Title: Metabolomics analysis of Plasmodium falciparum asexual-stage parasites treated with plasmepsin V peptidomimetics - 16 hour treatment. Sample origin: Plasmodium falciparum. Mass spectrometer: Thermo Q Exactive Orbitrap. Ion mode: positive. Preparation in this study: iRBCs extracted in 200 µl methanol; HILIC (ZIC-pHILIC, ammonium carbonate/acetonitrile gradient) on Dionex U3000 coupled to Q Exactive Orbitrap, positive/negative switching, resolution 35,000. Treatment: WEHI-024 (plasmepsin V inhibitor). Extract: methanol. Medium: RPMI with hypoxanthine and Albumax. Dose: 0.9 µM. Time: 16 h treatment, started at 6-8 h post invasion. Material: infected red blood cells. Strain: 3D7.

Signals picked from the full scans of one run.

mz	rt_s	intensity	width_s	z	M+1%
442.901	685	6.2e4	35	-	-
926.781	685	5.9e4	7	-	-
462.850	685	5.0e4	8	-	-
530.828	685	3.6e4	7	-	-
402.882	686	2.0e5	73	-	-
552.810	686	1.0e5	33	-	-
747.828	686	8.7e4	17	-	-
758.819	686	8.6e4	28	-	-
831.810	686	7.2e4	10	-	-
207.105	686	7.0e4	16	-	-
1052.756	686	6.2e4	17	-	-
172.116	686	4.0e4	7	-	-
526.883	687	2.8e5	74	-	-
716.829	687	1.9e5	57	-	-
884.792	687	1.3e5	51	-	-
161.096	687	1.2e5	48	-	-
789.819	687	8.1e4	8	-	-
173.081	687	6.1e4	6	-	-
148.039	687	5.1e4	15	-	-
163.075	687	3.4e4	18	-	-
127.050	688	5.8e4	16	-	-
183.065	688	4.6e4	17	-	-
413.860	689	1.0e5	29	-	-
1136.736	689	3.8e4	13	-	-
208.938	689	3.7e4	16	-	-
453.237	689	3.4e4	13	-	-
778.828	690	1.1e5	66	-	-
340.302	690	8.8e4	40	-	-
738.810	690	6.9e4	19	-	-
873.799	690	5.9e4	18	-	-
268.072	690	5.9e4	12	-	-
862.810	690	5.7e4	20	-	-
946.792	690	5.4e4	15	-	-
539.846	690	4.7e4	6	-	-
302.565	690	4.1e4	7	-	-
165.054	690	4.0e4	11	-	-
318.899	691	2.8e5	76	-	-
380.900	691	2.0e5	76	-	-
456.351	691	7.7e4	15	-	-
537.874	691	7.3e4	13	-	-
738.391	691	3.9e4	6	-	-
727.818	692	7.0e4	5	-	-
200.129	692	6.7e4	12	-	-
198.148	692	5.6e4	14	-	-
212.013	692	4.1e4	29	-	-
780.379	692	3.9e4	16	-	-
486.836	693	7.4e4	35	-	-
393.863	693	6.1e4	16	-	-
212.068	693	6.1e4	10	-	-
212.128	694	9.7e4	9	-	-
95.060	694	9.4e4	17	-	-
212.112	694	8.3e4	9	-	-
340.326	694	6.7e4	9	-	-
592.800	694	6.7e4	10	-	-
145.047	694	4.8e4	7	-	-
530.828	694	4.8e4	12	-	-
227.212	694	3.9e4	10	-	-
171.101	694	3.4e4	5	-	-
160.133	695	6.5e4	12	-	-
129.102	695	4.4e4	9	-	-
559.855	696	7.5e4	9	-	-
392.287	696	7.1e4	6	-	-
497.337	696	5.1e4	10	-	-
220.105	697	1.9e5	15	-	-
999.773	697	3.4e4	7	-	-
192.106	697	3.3e4	12	-	-
654.828	697	1.1e5	48	-	-
212.122	698	8.0e4	12	-	-
213.177	698	4.5e4	15	-	-
349.766	699	1.0e5	24	-	-
453.410	699	6.8e4	9	-	-
230.139	700	4.3e4	7	-	-
412.795	700	3.9e4	11	-	-
212.061	701	1.0e5	10	-	-
212.078	701	8.9e4	8	-	-
212.135	701	7.9e4	7	-	-
352.117	701	3.7e4	12	-	-
198.160	701	3.5e4	6	-	-
296.918	702	2.9e5	86	-	-
179.106	702	1.8e5	16	-	-
251.164	702	7.2e4	4	-	-
144.065	702	6.1e4	4	-	-
236.073	702	5.3e4	20	-	-
226.180	702	4.4e4	5	-	-
128.070	702	4.3e4	8	-	-
240.086	702	3.5e4	8	-	-
212.112	703	1.1e5	7	-	-
230.113	703	7.7e4	19	-	-
212.936	703	7.2e4	31	-	-
274.936	703	6.5e4	39	-	-
227.199	703	6.0e4	12	-	-
212.016	703	4.4e4	6	-	-
277.730	703	4.1e4	10	-	-
165.054	703	3.9e4	5	-	-
172.097	704	4.3e4	4	-	-
202.922	704	3.8e4	5	-	-
173.129	704	3.5e4	3	-	-
183.065	705	4.5e4	16	-	-
212.177	705	4.2e4	6	-	-
144.102	707	8.2e4	14	-	-
168.065	707	7.5e4	14	-	-
462.349	707	6.7e4	17	-	-
227.087	707	3.9e4	15	-	-
424.023	708	3.9e4	17	-	-
216.123	709	9.7e4	14	-	-
227.114	709	7.8e4	13	-	-
340.178	709	4.1e4	11	-	-
245.082	710	1.9e5	35	-	-
472.376	710	7.3e4	51	-	-
148.097	710	4.2e4	7	-	-
326.280	710	4.2e4	13	-	-
212.015	710	3.8e4	9	-	-
166.050	711	2.7e5	139	-	-
104.070	711	1.5e5	50	-	-
340.328	711	7.0e4	21	-	-
285.241	711	4.3e4	27	-	-
192.123	712	2.5e5	17	-	-
340.203	712	4.8e4	20	-	-
196.105	712	3.4e4	9	-	-
133.049	712	3.3e4	16	-	-
465.168	713	9.1e4	27	1	22
218.111	713	5.5e4	9	-	-
327.008	713	5.3e4	19	-	-
177.091	713	4.3e4	9	-	-
145.097	713	3.9e4	10	-	-
168.087	713	3.9e4	9	-	-
340.192	714	6.2e4	4	-	-
326.080	714	5.9e4	11	-	-
227.138	714	4.4e4	7	-	-
261.119	714	4.3e4	15	-	-
130.090	714	3.4e4	10	-	-
682.519	715	3.8e4	9	-	-
267.155	716	7.2e4	21	-	-
300.098	716	6.0e4	6	-	-
160.181	716	3.8e4	24	-	-
300.204	717	6.9e4	16	-	-
173.042	718	5.4e4	7	-	-
175.119	718	3.9e4	11	-	-
126.055	719	9.5e4	30	-	-
162.076	719	4.8e4	8	-	-
455.166	720	1.1e5	27	-	-
479.942	720	1.0e5	9	-	-
413.970	720	6.4e4	16	-	-
603.943	720	6.2e4	4	-	-
599.399	720	5.8e4	6	-	-
227.152	720	5.8e4	9	-	-
217.154	720	5.2e4	10	-	-
130.966	720	4.5e4	18	-	-
192.087	721	1.5e5	15	-	-
146.081	721	1.3e5	16	-	-
212.116	721	1.2e5	87	-	-
205.090	721	1.1e5	31	-	-
340.302	721	8.4e4	17	-	-
152.056	721	7.9e4	14	-	-
112.087	721	5.9e4	5	-	-
260.053	722	1.6e5	37	-	-
161.044	722	5.6e4	16	-	-
239.127	722	4.0e4	11	-	-
212.087	724	2.7e5	17	-	-
162.050	724	1.2e5	12	-	-
581.961	724	7.7e4	14	-	-
118.071	724	3.6e4	10	-	-
202.043	725	2.4e5	16	-	-
373.978	725	1.2e5	17	-	-
330.014	725	6.3e4	12	-	-
435.979	725	5.9e4	8	-	-
283.129	725	4.0e4	9	-	-
212.010	725	4.0e4	10	-	-
246.108	725	3.9e4	11	-	-
341.103	725	3.5e4	7	-	-
228.134	725	3.3e4	9	-	-
268.014	726	1.7e5	16	-	-
733.254	726	1.3e5	14	1	43
339.176	726	6.7e4	13	-	-
212.139	726	6.7e4	9	-	-
308.006	726	6.1e4	17	-	-
497.980	726	5.7e4	12	-	-
301.111	726	4.9e4	6	-	-
196.081	727	1.7e5	23	-	-
212.079	727	1.3e5	30	-	-
329.174	727	8.7e4	13	-	-
201.037	727	8.0e4	29	-	-
351.996	727	5.2e4	14	-	-
88.075	727	4.1e4	10	-	-
787.667	727	3.4e4	29	-	-
242.158	728	1.7e5	16	-	-
247.129	728	1.1e5	15	-	-
223.074	728	5.0e4	9	-	-
212.123	730	8.5e4	22	-	-
373.138	730	5.4e4	12	-	-
374.238	730	5.4e4	9	-	-
201.576	730	3.8e4	17	-	-
229.181	730	8.6e4	123	-	-
402.144	730	6.9e4	13	-	-
342.264	730	4.9e4	25	-	-
216.123	732	1.4e5	16	-	-
294.206	732	3.9e4	16	-	-
217.069	732	3.9e4	16	-	-
234.096	732	3.7e4	14	-	-
123.055	732	3.6e4	7	-	-
116.055	732	1.9e5	6	-	-
212.061	732	1.0e5	10	-	-
176.092	732	7.8e4	6	-	-
199.060	732	7.8e4	13	-	-
116.051	732	5.5e4	11	-	-
232.128	732	4.4e4	16	-	-
227.138	732	4.3e4	8	-	-
178.071	733	2.4e5	22	-	-
147.113	733	9.7e4	12	-	-
302.565	733	8.9e4	8	-	-
183.026	733	6.8e4	12	-	-
173.129	733	3.4e4	37	-	-
223.019	734	8.9e4	21	-	-
186.124	734	5.7e4	10	-	-
231.134	736	1.7e5	12	-	-
337.160	736	1.3e5	14	-	-
195.122	736	1.2e5	101	-	-
160.034	736	1.1e5	12	-	-
246.090	736	9.1e4	13	-	-
281.113	736	8.6e4	12	-	-
251.164	736	8.5e4	7	-	-
407.166	736	8.3e4	10	-	-
300.098	737	2.2e5	14	-	-
731.239	737	1.6e5	15	1	45
213.178	737	5.7e4	12	-	-
300.204	738	7.5e4	15	-	-
238.071	738	6.7e4	13	-	-
332.257	738	4.8e4	15	-	-
116.078	739	3.0e5	14	-	-
116.061	739	2.3e5	13	-	-
245.186	739	1.2e5	50	-	-
116.102	739	1.1e5	9	-	-
265.998	739	7.9e4	14	-	-
256.081	739	6.1e4	7	-	-
305.991	739	4.5e4	10	-	-
117.068	740	1.6e5	14	-	-
275.095	740	1.3e5	15	-	-
200.027	740	1.2e5	14	-	-
336.066	740	1.2e5	16	-	-
342.238	740	1.2e5	10	-	-
462.349	740	9.1e4	9	-	-
413.790	740	8.9e4	19	-	-
316.073	740	5.9e4	7	-	-
260.074	740	5.4e4	12	-	-
160.181	740	5.4e4	9	-	-
116.062	741	2.7e5	11	-	-
238.092	741	1.3e5	12	-	-
116.057	742	2.7e5	10	-	-
116.081	742	2.0e5	11	-	-
116.064	742	1.0e5	5	-	-
116.040	742	1.0e5	9	-	-
116.104	742	9.5e4	13	-	-
371.963	742	4.2e4	16	-	-
116.086	743	2.8e5	14	-	-
116.089	743	8.4e4	9	-	-
158.092	743	5.7e4	12	-	-
222.112	744	7.0e4	7	-	-
212.139	744	4.0e4	6	-	-
100.112	745	1.1e5	61	-	-
452.359	745	6.2e4	5	-	-
116.037	745	5.9e4	3	-	-
302.899	746	4.3e4	6	-	-
212.033	747	6.5e4	21	-	-
362.022	747	5.2e4	29	-	-
268.893	748	4.9e4	21	-	-
256.059	749	1.1e5	32	-	-
289.104	749	3.7e4	10	-	-
201.576	749	3.7e4	8	-	-
193.143	750	4.1e4	20	-	-
304.248	750	3.8e4	5	-	-
274.936	750	3.7e4	17	-	-
88.075	751	5.2e4	9	-	-
296.051	752	8.1e4	13	-	-
162.929	752	4.4e4	10	-	-
548.865	752	4.0e4	15	-	-
97.991	752	3.3e4	7	-	-
288.101	753	1.7e5	14	-	-
218.112	753	8.3e4	17	-	-
146.165	753	5.9e4	7	-	-
393.311	753	5.7e4	14	-	-
682.517	753	5.1e4	29	-	-
272.233	753	4.5e4	17	-	-
279.159	754	1.7e5	210	-	-
209.165	754	1.0e5	73	-	-
302.899	754	4.4e4	13	-	-
235.128	754	4.3e4	10	-	-
299.065	754	3.6e4	9	-	-
212.055	755	1.3e5	8	-	-
277.082	755	7.4e4	12	-	-
162.085	755	6.6e4	5	-	-
166.975	755	5.4e4	17	-	-
202.921	755	4.8e4	7	-	-
227.130	755	4.8e4	16	-	-
574.094	755	4.7e4	9	-	-
340.041	755	4.6e4	47	-	-
160.157	755	4.5e4	5	-	-
160.107	755	3.5e4	5	-	-
231.185	756	3.7e4	13	-	-
227.138	757	5.9e4	15	-	-
162.076	757	5.3e4	10	-	-
387.248	757	3.6e4	12	-	-
234.144	757	3.5e4	13	-	-
173.092	757	3.3e4	17	-	-
212.061	758	1.2e5	16	-	-
162.090	758	9.0e4	7	-	-
445.164	758	6.7e4	9	-	-
212.122	758	6.3e4	16	-	-
146.081	758	4.3e4	18	-	-
236.112	759	1.2e5	12	-	-
276.195	759	8.9e4	6	-	-
351.751	759	6.1e4	12	-	-
353.991	759	6.0e4	12	-	-
302.565	759	5.6e4	4	-	-
474.103	760	8.9e4	12	-	-
701.492	760	7.9e4	16	-	-
294.206	760	5.6e4	5	-	-
322.107	760	5.3e4	16	-	-
130.159	760	5.3e4	9	-	-
462.850	760	4.2e4	22	-	-
415.991	761	6.6e4	14	-	-
212.174	761	5.1e4	7	-	-
212.067	762	1.1e5	21	-	-
340.329	762	9.8e4	16	-	-
257.152	762	9.6e4	34	-	-
146.138	762	8.3e4	12	-	-
340.203	762	7.1e4	28	-	-
451.082	762	5.6e4	10	-	-
193.095	762	5.0e4	10	-	-
147.115	762	4.3e4	16	-	-
137.079	762	4.2e4	8	-	-
130.086	762	4.0e4	18	-	-
163.109	762	3.9e4	13	-	-
177.055	762	3.6e4	21	-	-
191.102	763	2.4e5	13	-	-
340.302	763	8.7e4	27	-	-
162.127	763	7.8e4	14	-	-
88.076	763	6.6e4	23	-	-
148.039	763	5.8e4	14	-	-
131.118	763	5.5e4	9	-	-
239.127	763	5.2e4	21	-	-
250.188	763	5.2e4	13	-	-
219.097	763	4.3e4	12	-	-
201.016	763	4.2e4	11	-	-
212.130	764	1.7e5	18	-	-
153.076	764	1.6e5	12	-	-
225.034	764	1.1e5	14	-	-
182.109	764	8.5e4	4	-	-
248.113	764	6.7e4	11	-	-
362.144	764	5.9e4	10	-	-
112.087	764	5.8e4	13	-	-
182.049	764	5.1e4	9	-	-
535.064	764	4.9e4	14	-	-
123.044	764	1.3e5	16	-	-
147.044	764	1.1e5	16	-	-
437.132	764	1.0e5	16	-	-
332.009	764	1.0e5	20	-	-
247.016	764	6.4e4	13	-	-
332.257	764	6.2e4	5	-	-
632.155	764	4.6e4	9	-	-
104.070	765	1.8e5	83	-	-
223.096	765	1.7e5	202	-	-
235.117	765	9.6e4	170	-	-
394.009	765	9.3e4	15	-	-
513.082	765	8.0e4	9	-	-
170.102	765	6.0e4	7	-	-
151.032	765	4.9e4	10	-	-
117.054	766	2.7e5	9	-	-
363.155	766	2.4e5	9	1	16
212.078	766	1.3e5	34	-	-
429.100	766	1.1e5	14	-	-
797.248	766	7.7e4	11	1	61
428.090	766	6.0e4	10	-	-
264.001	766	5.9e4	12	-	-
130.966	766	5.6e4	15	-	-
384.126	766	5.6e4	6	-	-
407.116	766	5.4e4	9	-	-
242.019	766	5.4e4	16	-	-
193.123	766	3.7e4	6	-	-
169.086	766	3.5e4	18	-	-
330.999	766	3.4e4	6	-	-
142.086	766	3.3e4	24	-	-
393.168	767	1.0e5	17	-	-
119.049	767	7.0e4	16	-	-
177.091	767	5.8e4	8	-	-
213.178	767	4.5e4	15	-	-
145.097	767	4.1e4	14	-	-
212.018	767	3.8e4	21	-	-
415.150	768	4.0e4	14	-	-
656.167	768	3.9e4	45	-	-
459.114	768	3.5e4	14	-	-
212.014	769	4.5e4	15	-	-
251.054	770	5.8e4	11	-	-
152.118	770	5.7e4	11	-	-
288.019	770	5.4e4	5	-	-
236.072	771	6.3e4	24	-	-
260.149	772	1.0e5	17	-	-
234.998	772	7.9e4	13	-	-
302.565	772	7.0e4	9	-	-
340.179	772	6.6e4	16	-	-
318.129	772	4.8e4	5	-	-
